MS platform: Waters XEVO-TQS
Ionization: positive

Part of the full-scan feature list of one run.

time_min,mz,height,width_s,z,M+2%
0.36,295.177,1.9e6,16,-,-
0.36,178.828,1.6e6,10,-,-
0.36,113.253,1.6e6,16,-,-
0.39,110.819,3.5e6,10,-,-
0.39,110.755,2.2e6,20,-,-
0.39,371.115,2.2e6,18,-,-
0.39,281.154,1.9e6,16,-,-
0.39,101.149,1.9e6,33,-,-
0.39,113.637,1.9e6,10,-,-
0.42,158.272,2.0e6,35,-,-
0.42,174.025,1.8e6,16,-,-
0.42,117.607,1.4e6,18,-,-
0.46,175.050,3.2e6,27,-,-
0.46,111.331,2.8e6,22,-,-
0.46,110.883,2.6e6,16,-,-
0.46,84.818,2.2e6,69,-,-
0.46,194.069,2.1e6,20,-,-
0.49,218.914,2.3e6,12,-,-
0.49,84.434,2.1e6,27,-,-
0.49,143.287,1.8e6,22,-,-
0.49,207.260,1.7e6,16,-,-
0.49,235.371,1.5e6,12,-,-
0.49,207.196,1.5e6,18,-,-
0.49,113.061,1.4e6,18,-,-
0.53,85.075,2.0e6,14,-,-
0.53,207.324,1.5e6,16,-,-
0.56,130.415,2.7e6,18,-,-
0.56,116.135,2.7e6,18,-,-
0.56,176.587,2.5e6,47,-,-
0.56,174.281,2.3e6,27,-,-
0.56,206.812,1.8e6,20,-,-
0.56,217.185,1.8e6,20,-,-
0.56,170.119,1.7e6,10,-,-
0.56,113.893,1.6e6,8,-,-
0.56,175.178,1.5e6,22,-,-
0.56,162.563,1.5e6,18,-,-
0.56,133.681,1.5e6,18,-,-
0.59,148.666,3.2e6,37,-,-
0.59,161.602,1.9e6,20,-,-
0.59,219.234,1.7e6,24,-,-
0.59,112.164,1.6e6,20,-,-
0.59,169.991,1.4e6,14,-,-
0.63,160.513,3.0e6,73,-,-
0.63,84.946,2.1e6,16,-,-
0.63,292.680,2.1e6,55,-,-
0.63,207.068,1.9e6,29,-,-
0.63,217.057,1.8e6,16,-,-
0.63,68.551,1.7e6,22,-,-
0.63,198.679,1.6e6,18,-,-
0.66,69.256,2.1e6,31,-,-
0.66,85.010,1.7e6,31,-,-
0.66,170.055,1.6e6,22,-,-
0.66,175.242,1.6e6,18,-,-
0.66,179.148,1.6e6,20,-,-
0.66,159.809,1.3e6,16,-,-
0.66,133.297,1.2e6,16,-,-
0.70,280.642,1.8e6,8,-,-
0.70,158.784,1.8e6,35,-,-
0.70,115.942,1.6e6,20,-,-
0.73,235.051,2.5e6,35,-,-
0.73,100.893,2.1e6,20,-,-
0.73,161.858,2.0e6,35,-,-
0.73,101.213,1.9e6,16,-,-
0.73,88.405,1.7e6,16,-,-
0.73,281.090,1.5e6,18,-,-
0.76,162.242,2.5e6,39,-,-
0.76,116.647,2.2e6,16,-,-
0.76,127.149,2.2e6,27,-,-
0.80,117.223,2.4e6,43,-,-
0.80,221.668,2.2e6,24,-,-
0.80,158.336,2.1e6,24,-,-
0.80,133.105,1.9e6,27,-,-
0.80,294.921,1.9e6,12,-,-
0.80,101.533,1.4e6,14,-,-
0.80,158.400,1.3e6,10,-,-
0.83,194.005,2.2e6,16,-,-
0.83,117.159,2.2e6,31,-,-
0.83,162.306,2.1e6,27,-,-
0.83,158.208,1.7e6,16,-,-
0.83,127.341,1.6e6,12,-,-
0.83,156.927,1.3e6,12,-,-
0.87,128.110,2.4e6,45,-,-
0.87,163.011,2.3e6,14,-,-
0.87,249.266,1.9e6,18,-,-
0.87,141.174,1.5e6,12,-,-
0.90,178.572,2.4e6,37,-,-
0.90,133.041,2.3e6,18,-,-
0.90,219.170,2.1e6,18,-,-
0.93,222.436,2.8e6,43,-,-
0.93,198.871,2.4e6,14,-,-
0.93,159.937,2.2e6,27,-,-
0.93,102.494,2.1e6,20,-,-
0.93,234.859,1.8e6,24,-,-
0.97,130.736,8.3e6,14,-,-
0.97,161.986,2.4e6,51,-,-
0.97,110.755,2.4e6,16,-,-
0.97,157.952,2.0e6,24,-,-
0.97,157.824,1.9e6,24,-,-
0.97,86.291,1.9e6,24,-,-
1.00,149.371,2.5e6,35,-,-
1.00,116.775,2.4e6,35,-,-
1.00,130.479,1.8e6,27,-,-
1.00,86.612,1.5e6,12,-,-
1.04,161.794,2.5e6,41,-,-
1.04,113.381,2.4e6,27,-,-
1.04,371.307,2.1e6,18,-,-
1.04,84.754,2.1e6,47,-,-
1.04,132.208,1.6e6,14,-,-
1.07,150.139,3.8e6,131,-,-
1.07,158.208,3.0e6,14,-,-
1.07,85.779,2.4e6,35,-,-
1.07,158.977,2.4e6,37,-,-
1.07,174.409,1.9e6,18,-,-
1.07,84.882,1.7e6,35,-,-
1.10,181.902,2.9e6,65,-,-
1.10,194.133,2.7e6,33,-,-
1.10,148.794,2.3e6,37,-,-
1.10,110.627,2.2e6,10,-,-
1.10,141.110,1.9e6,12,-,-
1.10,160.129,1.8e6,14,-,-
1.10,162.947,1.8e6,14,-,-
1.10,159.169,1.6e6,12,-,-
1.10,175.306,1.6e6,33,-,-
1.14,117.159,3.9e6,22,-,-
1.14,117.736,3.6e6,67,-,-
1.14,117.800,3.5e6,41,-,-
1.14,117.671,3.4e6,59,-,-
1.14,149.883,3.3e6,116,-,-
1.14,143.159,2.7e6,27,-,-
1.14,117.607,2.5e6,35,-,-
1.14,142.711,2.5e6,14,-,-
1.14,129.583,2.3e6,55,-,-
1.14,100.829,2.2e6,16,-,-
1.14,101.533,2.0e6,8,-,-
1.14,160.449,1.8e6,16,-,-
1.14,140.982,1.5e6,12,-,-
1.17,224.293,5.5e6,53,-,-
1.17,224.357,4.5e6,55,-,-
1.17,127.149,3.0e6,37,-,-
1.17,161.602,3.0e6,16,-,-
1.17,129.199,2.9e6,51,-,-
1.17,128.750,2.4e6,16,-,-
1.17,116.711,2.3e6,31,-,-
1.17,174.986,2.1e6,39,-,-
1.17,159.425,1.7e6,16,-,-
1.21,116.967,3.1e6,49,-,-
1.21,224.549,3.0e6,45,-,-
1.21,293.256,2.8e6,10,-,-
1.21,219.106,2.1e6,14,-,-
1.24,101.085,2.6e6,55,-,-
1.24,143.223,2.4e6,27,-,-
1.24,129.711,2.3e6,8,-,-
1.24,194.581,1.9e6,14,-,-
1.24,160.385,1.8e6,22,-,-
1.27,134.194,3.5e6,31,-,-
1.27,117.864,3.3e6,114,-,-
1.27,117.351,2.8e6,41,-,-
1.27,179.404,2.7e6,39,-,-
1.27,178.636,2.7e6,29,-,-
1.27,85.907,2.6e6,35,-,-
1.27,158.656,2.0e6,18,-,-
1.27,117.415,1.6e6,20,-,-
1.31,86.804,5.0e6,65,-,-
1.31,178.508,3.0e6,82,-,-
1.31,86.227,2.8e6,14,-,-
1.31,149.627,2.5e6,31,-,-
1.31,224.613,2.4e6,24,-,-
1.31,159.233,2.3e6,67,-,-
1.31,160.001,2.0e6,35,-,-
1.31,158.080,1.7e6,20,-,-
1.34,178.700,3.1e6,59,-,-
1.34,116.903,2.9e6,31,-,-
1.34,179.020,2.4e6,67,-,-
1.34,149.371,1.9e6,16,-,-
1.34,129.263,1.8e6,35,-,-
1.38,133.809,3.8e6,41,-,-
1.38,99.548,3.5e6,43,-,-
1.38,126.061,3.3e6,10,-,-
1.38,128.494,2.8e6,31,-,-
1.38,101.021,2.7e6,57,-,-
1.38,85.139,2.5e6,20,-,-
1.38,224.677,2.1e6,24,-,-
1.41,130.543,7.2e6,14,-,-
1.41,113.893,3.6e6,220,-,-
1.41,129.071,3.5e6,71,-,-
1.41,134.066,3.4e6,49,-,-
1.41,182.030,3.3e6,29,-,-
1.41,134.130,2.7e6,41,-,-
1.41,143.287,2.1e6,35,-,-
1.44,102.366,6.8e6,59,-,-
1.44,128.302,5.0e6,47,-,-
1.44,110.627,4.9e6,53,-,-
1.44,238.765,4.7e6,20,-,-
1.44,238.701,4.7e6,22,-,-
1.44,128.238,4.0e6,75,-,-
1.44,112.932,3.7e6,43,-,-
1.44,126.125,3.6e6,43,-,-
1.44,127.790,3.6e6,37,-,-
1.44,112.997,3.4e6,27,-,-
1.44,133.938,3.2e6,27,-,-
1.44,127.726,3.1e6,8,-,-
1.44,134.386,3.1e6,24,-,-
1.44,112.804,3.0e6,47,-,-
1.44,112.868,2.9e6,43,-,-
1.44,113.125,2.9e6,49,-,-
1.44,134.322,2.9e6,20,-,-
1.44,134.002,2.8e6,43,-,-
1.44,113.317,2.7e6,33,-,-
1.44,133.745,2.7e6,33,-,-
1.44,88.341,2.4e6,37,-,-
1.48,157.952,4.1e6,24,-,-
1.48,127.213,4.0e6,35,-,-
1.48,134.258,3.9e6,35,-,-
1.48,125.869,3.4e6,43,-,-
1.48,125.997,3.4e6,27,-,-
1.48,127.277,3.4e6,41,-,-
1.48,69.000,3.2e6,29,-,-
1.48,125.740,3.0e6,16,-,-
1.48,193.876,2.8e6,20,-,-
1.48,171.528,2.7e6,33,-,-
1.48,159.105,2.6e6,47,-,-
1.48,126.957,2.5e6,41,-,-
1.48,127.021,2.4e6,14,-,-
1.48,125.933,2.4e6,33,-,-
1.48,111.908,2.3e6,16,-,-
1.48,222.436,2.3e6,22,-,-
1.48,223.204,1.8e6,27,-,-
1.51,239.149,1.0e7,12,-,-
1.51,239.021,8.4e6,10,-,-
1.51,239.213,7.5e6,18,-,-
1.51,238.893,7.3e6,14,-,-
1.51,239.341,7.1e6,14,-,-
1.51,239.277,6.8e6,14,-,-
1.51,239.085,6.7e6,14,-,-
1.51,239.405,5.8e6,16,-,-
1.51,238.829,5.5e6,20,-,-
1.51,238.957,5.4e6,16,-,-
1.51,110.691,5.3e6,61,-,-
1.51,239.469,5.0e6,10,-,-
1.51,292.680,4.5e6,20,-,-
1.51,239.533,3.8e6,14,-,-
1.51,238.637,3.7e6,16,-,-
1.51,149.947,3.6e6,65,-,-
1.51,113.765,3.4e6,63,-,-
1.51,149.819,3.2e6,65,-,-
1.51,222.308,3.0e6,31,-,-
1.51,349.025,2.8e6,27,-,-
1.51,125.805,2.8e6,22,-,-
1.51,133.681,2.4e6,55,-,-
1.51,158.912,2.3e6,14,-,-
1.51,128.750,2.1e6,10,-,-
1.55,110.819,8.7e6,12,-,-
1.55,111.267,8.2e6,14,-,-
1.55,110.755,7.8e6,18,-,-
1.55,224.037,7.3e6,65,-,-
1.55,113.829,4.5e6,43,-,-
1.55,114.277,4.5e6,14,-,-
1.55,114.021,4.2e6,53,-,-
1.55,128.366,3.6e6,55,-,-
1.55,84.754,3.2e6,22,-,-
1.55,85.010,2.7e6,39,-,-
1.55,113.701,2.6e6,63,-,-
1.55,111.780,2.6e6,22,-,-
1.55,113.637,2.6e6,39,-,-
1.55,118.312,2.3e6,24,-,-
1.55,199.448,2.3e6,53,-,-
1.55,174.217,2.1e6,37,-,-
1.58,227.239,6.1e7,8,-,-
1.58,226.918,5.6e7,8,-,-
1.58,227.175,5.5e7,10,-,-
1.58,227.110,5.2e7,10,-,-
1.58,227.303,5.2e7,10,-,-
1.58,227.367,5.2e7,10,-,-
1.58,226.982,5.2e7,10,-,-
1.58,226.854,5.1e7,10,-,-
1.58,227.431,5.0e7,8,-,-
1.58,227.046,4.9e7,10,-,-
1.58,226.726,4.1e7,8,-,-
1.58,226.790,3.9e7,10,-,-
1.58,227.495,3.9e7,8,-,-
1.58,227.559,2.8e7,8,-,-
1.58,226.662,2.3e7,10,-,-
1.58,227.623,1.7e7,8,-,-
1.58,227.687,1.2e7,10,-,-
1.58,226.598,1.1e7,8,-,-
1.58,228.263,9.7e6,10,-,-
1.58,228.071,9.0e6,12,-,-
1.58,228.007,9.0e6,10,-,-
1.58,228.199,8.9e6,12,-,-
1.58,227.751,8.8e6,12,-,-
1.58,228.391,8.1e6,8,-,-
1.58,228.135,8.1e6,12,-,-
1.58,227.879,8.0e6,8,-,-
1.58,227.815,7.4e6,16,-,-
1.58,228.327,7.3e6,12,-,-
1.58,227.943,6.2e6,14,-,-
1.58,228.519,5.6e6,10,-,-
1.58,128.174,5.2e6,31,-,-
1.58,128.110,5.0e6,49,-,-
1.58,114.213,4.6e6,47,-,-
1.58,87.316,4.4e6,53,-,-
1.58,114.149,4.0e6,45,-,-
1.58,145.465,3.7e6,57,-,-
1.58,208.989,3.6e6,22,-,-
1.58,159.169,3.5e6,14,-,-
1.58,114.341,3.5e6,77,-,-
1.58,199.384,3.0e6,73,-,-
1.58,178.956,3.0e6,20,-,-
1.58,208.925,2.9e6,16,-,-
1.58,179.084,2.9e6,82,-,-
1.58,143.031,2.6e6,51,-,-
1.58,179.148,2.4e6,16,-,-
1.58,158.144,1.9e6,29,-,-
1.61,86.740,4.7e6,73,-,-
1.61,86.676,4.3e6,45,-,-
1.61,150.267,3.9e6,120,-,-
1.61,84.178,3.9e6,35,-,-
1.61,127.854,3.4e6,47,-,-
1.61,117.031,2.9e6,47,-,-
1.61,117.223,2.9e6,37,-,-
1.61,127.662,2.9e6,16,-,-
1.61,101.213,2.6e6,24,-,-
1.61,150.395,2.6e6,45,-,-
1.61,116.775,2.4e6,14,-,-
1.61,100.445,2.4e6,29,-,-
1.65,131.248,1.5e7,8,-,-
1.65,131.056,1.3e7,10,-,-
1.65,130.800,1.3e7,10,-,-
1.65,130.992,1.3e7,10,-,-
1.65,130.864,1.2e7,22,-,-
1.65,131.184,1.2e7,22,-,-
1.65,130.928,1.2e7,16,-,-
1.65,131.312,1.2e7,10,-,-
1.65,130.736,1.1e7,12,-,-
1.65,131.120,1.1e7,33,-,-
1.65,131.376,7.9e6,14,-,-
1.65,282.947,7.5e6,8,-,-
1.65,283.331,6.3e6,10,-,-
1.65,131.440,5.7e6,35,-,-
1.65,194.773,5.6e6,20,-,-
1.65,194.965,5.3e6,57,-,-
1.65,131.504,5.0e6,14,-,-
1.65,130.287,4.5e6,29,-,-
1.65,128.046,4.1e6,65,-,-
1.65,170.631,3.8e6,35,-,-
1.65,114.405,3.8e6,14,-,-
1.65,113.957,3.7e6,100,-,-
1.65,85.075,3.2e6,47,-,-
1.65,129.775,3.2e6,16,-,-
1.65,85.203,2.9e6,14,-,-
1.65,85.331,2.9e6,31,-,-
1.65,126.829,2.7e6,37,-,-
1.65,84.690,2.3e6,14,-,-
1.65,149.627,2.3e6,14,-,-
1.65,348.961,2.3e6,14,-,-
1.68,283.075,9.3e6,8,-,-
1.68,283.267,8.7e6,12,-,-
1.68,283.011,8.6e6,12,-,-
1.68,283.139,7.4e6,8,-,-
1.68,283.459,7.2e6,10,-,-
1.68,195.285,6.5e6,14,-,-
1.68,283.395,6.4e6,10,-,-
1.68,195.029,6.1e6,18,-,-
1.68,283.203,5.9e6,8,-,-
1.68,194.837,5.7e6,22,-,-
1.68,111.011,5.7e6,51,-,-
1.68,282.819,5.5e6,12,-,-
1.68,194.709,5.3e6,35,-,-
1.68,130.223,4.8e6,18,-,-
1.68,349.282,4.5e6,33,-,-
1.68,195.413,4.0e6,37,-,-
1.68,282.691,4.0e6,14,-,-
1.68,300.363,3.9e6,14,-,-
1.68,349.154,3.8e6,24,-,-
1.68,112.036,3.8e6,20,-,-
1.68,194.581,3.3e6,18,-,-
1.68,349.474,2.6e6,16,-,-
1.68,149.755,2.5e6,65,-,-
1.68,132.721,1.9e6,24,-,-
1.72,195.221,6.3e6,16,-,-
1.72,195.349,5.3e6,20,-,-
1.72,195.157,5.0e6,24,-,-
1.72,84.946,4.4e6,33,-,-
1.72,281.090,2.9e6,27,-,-
1.72,198.743,2.9e6,18,-,-
1.72,158.848,2.6e6,27,-,-
1.72,178.572,2.2e6,35,-,-
1.75,195.093,7.2e6,18,-,-
1.75,194.901,6.2e6,20,-,-
1.75,150.331,3.3e6,57,-,-
1.75,126.189,3.1e6,43,-,-
1.75,194.645,3.1e6,65,-,-
1.75,410.043,3.0e6,16,-,-
1.75,117.159,2.6e6,14,-,-
1.75,152.957,2.5e6,24,-,-
1.75,349.346,2.4e6,14,-,-
1.75,207.260,2.1e6,16,-,-
1.75,117.671,1.9e6,14,-,-
1.78,87.060,5.4e6,57,-,-
1.78,87.252,5.1e6,24,-,-
